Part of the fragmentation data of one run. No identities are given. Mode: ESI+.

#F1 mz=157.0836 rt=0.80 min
120.1626(5)
139.0787(11)
157.0868(100)

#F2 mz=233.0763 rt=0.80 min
169.0160(5)
170.0714(5)
197.0102(3)
197.9915(6)
208.0115(5)
214.9325(2)
215.0228(15)
215.1270(6)
233.0761(100)

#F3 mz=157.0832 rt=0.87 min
77.9699(3)
128.9314(17)
139.0601(11)
157.0839(100)

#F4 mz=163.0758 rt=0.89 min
105.0322(30)
108.1230(3)
131.0332(10)
132.0749(3)
161.1098(8)
163.0730(100)

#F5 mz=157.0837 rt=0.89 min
89.0574(17)
96.9975(17)
97.0589(19)
124.9990(17)
139.0735(11)
157.0839(100)

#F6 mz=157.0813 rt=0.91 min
97.0729(15)
114.9614(15)
145.9930(4)
157.0831(100)

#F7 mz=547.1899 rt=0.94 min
233.0665(20)
233.0886(18)
234.0830(5)
236.0605(5)
267.0502(5)
290.0094(7)
336.9382(5)
337.0999(100)
338.1078(37)
339.1088(6)
357.9763(6)
365.0121(9)
404.9957(7)
417.2579(5)

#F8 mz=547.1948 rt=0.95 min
233.0709(28)
234.0762(7)
266.9993(6)
336.9919(4)
337.0370(17)
337.1016(100)
338.0629(6)
338.1050(12)
365.1398(6)
413.1426(6)
432.1531(5)
509.1893(5)

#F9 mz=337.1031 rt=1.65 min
166.0269(9)
167.0715(7)
181.0779(9)
290.6821(3)
318.1114(11)
337.0989(100)

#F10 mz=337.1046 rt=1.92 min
327.3509(100)

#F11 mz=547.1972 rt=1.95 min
127.8886(12)
210.0666(11)
233.0190(9)
233.0750(27)
262.7475(5)
320.9944(5)
337.0158(16)
337.0482(22)
337.1039(100)
338.1091(30)
339.1002(15)
343.1878(5)
354.0627(23)
361.9182(5)

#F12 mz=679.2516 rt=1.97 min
244.1053(6)
337.1055(44)
338.0818(9)
338.1176(4)
339.1098(4)
364.9342(5)
365.1390(100)
366.0716(4)
366.1302(14)
368.0329(5)

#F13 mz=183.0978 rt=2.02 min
95.0792(32)
159.9645(33)
164.1409(13)
165.0921(27)
183.1018(100)

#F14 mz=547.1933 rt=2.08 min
217.0287(9)
234.0968(10)
249.8775(12)
252.0630(17)
306.0252(13)
336.1330(9)
337.1019(100)
337.9150(14)
338.1146(19)
340.1473(9)
365.1292(10)
393.0694(10)
435.1378(8)
436.2432(11)

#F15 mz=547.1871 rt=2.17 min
88.0398(9)
163.0428(7)
163.0706(7)
175.0063(10)
202.1427(20)
233.0271(12)
233.0699(8)
267.0381(9)
297.1089(8)
337.0180(7)
337.1065(100)
338.1096(45)
339.1126(10)
361.1000(7)

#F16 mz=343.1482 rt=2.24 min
105.0333(16)
133.0899(10)
151.1152(10)
163.0776(100)
164.0849(14)
201.1149(9)
243.1657(11)
287.0409(14)
288.1877(8)
304.0439(10)
308.1127(8)
328.1816(10)
341.1994(13)

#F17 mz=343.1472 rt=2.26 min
104.9377(15)
105.0318(48)
133.0833(21)
163.0752(100)
164.0763(26)
223.1939(12)
327.1378(6)
327.2035(42)
328.1944(17)
341.1752(7)
341.2474(10)

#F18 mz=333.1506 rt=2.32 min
105.0357(6)
113.1347(6)
149.0293(15)
149.0601(100)
150.0480(18)
150.0760(10)
151.0951(10)
166.0929(10)
172.1310(6)
172.9947(8)
291.1193(6)
295.0034(8)
315.1039(7)
316.1948(4)

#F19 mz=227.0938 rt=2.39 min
93.0370(11)
140.0445(24)
153.0932(14)
155.0778(23)
181.0161(18)
181.0480(41)
182.0443(18)
194.0563(15)
208.1519(10)
209.0789(13)
211.0953(32)
211.1422(14)
213.1202(15)
227.0941(100)

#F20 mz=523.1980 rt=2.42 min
127.0414(9)
149.0592(8)
193.0827(11)
197.1279(7)
267.1033(7)
291.1230(8)
337.0446(12)
337.1037(100)
338.0133(7)
338.0800(9)
338.1140(19)
366.1400(8)
403.1537(9)
451.1664(7)

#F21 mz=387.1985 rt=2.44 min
95.0929(13)
120.0806(12)
120.0994(15)
133.0671(12)
177.1056(11)
189.1298(12)
191.1227(12)
206.0961(10)
207.1318(55)
367.1977(10)
371.1006(10)
371.2210(100)
371.9897(11)
372.2013(15)

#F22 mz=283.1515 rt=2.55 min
97.0478(100)
125.0972(65)
134.0960(100)
149.0603(74)
162.0708(74)
163.0695(94)
163.1399(59)
169.1575(65)
171.0130(72)
175.1180(79)
183.0522(63)
193.0796(91)
205.1460(72)
265.0913(76)

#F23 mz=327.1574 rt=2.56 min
105.0253(15)
178.0994(24)
198.1020(17)
225.0633(20)
225.1538(22)
269.0705(17)
281.1443(19)
291.1560(22)
307.2118(25)
310.1714(16)
312.9708(17)
325.1066(21)
325.1327(20)
327.1543(100)

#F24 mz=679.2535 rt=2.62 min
337.1045(31)
338.0966(15)
340.1004(5)
365.0476(7)
365.1345(100)
366.1179(9)
366.1475(7)

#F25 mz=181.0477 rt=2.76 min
141.9478(23)
149.0443(24)
155.1025(21)
171.0679(36)
171.1505(5)
181.0452(100)

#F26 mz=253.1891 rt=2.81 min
137.1005(14)
153.0895(14)
155.1043(11)
158.1065(10)
193.0358(10)
193.1122(10)
195.1031(9)
217.1321(8)
221.1558(10)
230.0285(8)
235.1407(9)
235.1760(30)
247.0831(9)
253.1924(100)

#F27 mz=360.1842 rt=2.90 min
105.0364(10)
156.1064(9)
162.0704(8)
163.0740(100)
164.0616(8)
180.0765(8)
181.0908(14)
196.9795(9)
255.0936(9)
261.1531(8)
317.0864(7)
320.1167(10)
323.1898(10)
342.1369(8)

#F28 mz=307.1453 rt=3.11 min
99.0798(5)
100.0745(4)
137.0237(5)
137.0387(4)
163.0605(4)
183.1074(5)
194.0822(7)
231.1265(4)
251.1980(5)
263.0977(3)
287.1581(4)
289.1389(6)
305.1328(10)
307.1414(100)

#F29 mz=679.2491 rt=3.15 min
337.1012(44)
338.0923(6)
338.1115(7)
339.1774(4)
363.1393(4)
365.0325(4)
365.1322(100)
366.0710(5)
366.0972(4)
366.1412(26)
367.1404(7)

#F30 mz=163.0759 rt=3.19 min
105.0294(58)
107.0719(15)
118.0379(5)
163.0794(100)

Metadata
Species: Homo sapiens
Acquired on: maXis
Run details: treatment: decomposition of donor body outdoors; extract: 80% methanol; method: reverse phase C18, positive ESI, maXis II; material: skin swab; clinical group: deceased
Title: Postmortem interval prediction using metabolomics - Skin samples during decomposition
